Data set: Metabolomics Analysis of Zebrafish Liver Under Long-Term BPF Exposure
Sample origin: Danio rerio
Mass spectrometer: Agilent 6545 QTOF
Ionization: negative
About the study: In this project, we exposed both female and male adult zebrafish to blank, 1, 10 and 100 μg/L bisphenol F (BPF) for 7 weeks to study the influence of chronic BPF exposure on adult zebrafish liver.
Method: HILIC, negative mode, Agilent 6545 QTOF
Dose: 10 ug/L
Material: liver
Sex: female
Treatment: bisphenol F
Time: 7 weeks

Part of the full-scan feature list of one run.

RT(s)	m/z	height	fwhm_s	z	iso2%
74	114.9	1.0e3	11	-	-
75	628.3	4.9e4	5	1	13
75	524.3	1.5e4	4	1	10
75	129.1	3.7e3	5	-	-
75	612.3	2.4e3	5	-	-
75	619.3	2.3e3	6	1	-
75	610.4	2.1e3	4	-	-
75	568.3	1.9e3	3	1	-
75	262.1	6.4e2	4	-	-
75	481.2	6.0e2	4	-	-
76	582.3	9.3e4	4	1	-
76	584.4	4.9e4	4	1	-
76	480.3	1.4e4	4	1	-
76	566.3	4.5e3	4	1	-
76	478.3	3.6e3	4	1	-
76	602.3	3.5e3	4	1	27
76	617.3	3.3e3	5	1	-
76	570.3	2.7e3	5	1	-
76	435.3	2.1e3	5	-	-
76	597.3	1.9e3	5	-	-
76	237.1	1.5e3	8	-	-
76	608.4	1.4e3	5	-	-
76	599.3	1.3e3	5	-	-
76	437.3	9.9e2	4	-	-
76	352.3	6.6e2	29	-	-
77	556.3	4.2e5	4	1	3
77	514.3	5.1e4	4	-	-
77	540.3	2.3e4	4	1	-
77	580.3	2.1e4	5	1	-
77	91.0	1.3e4	43	1	-
77	452.3	1.1e4	4	1	-
77	547.3	9.3e3	5	1	6
77	409.2	8.5e3	4	1	-
77	103.0	4.0e3	5	-	-
77	115.1	2.1e3	4	-	-
77	578.3	9.2e2	4	-	-
77	242.1	7.9e2	5	-	-
77	75.0	7.1e2	43	-	-
77	238.1	4.8e2	6	-	-
78	101.1	9.2e2	5	-	-
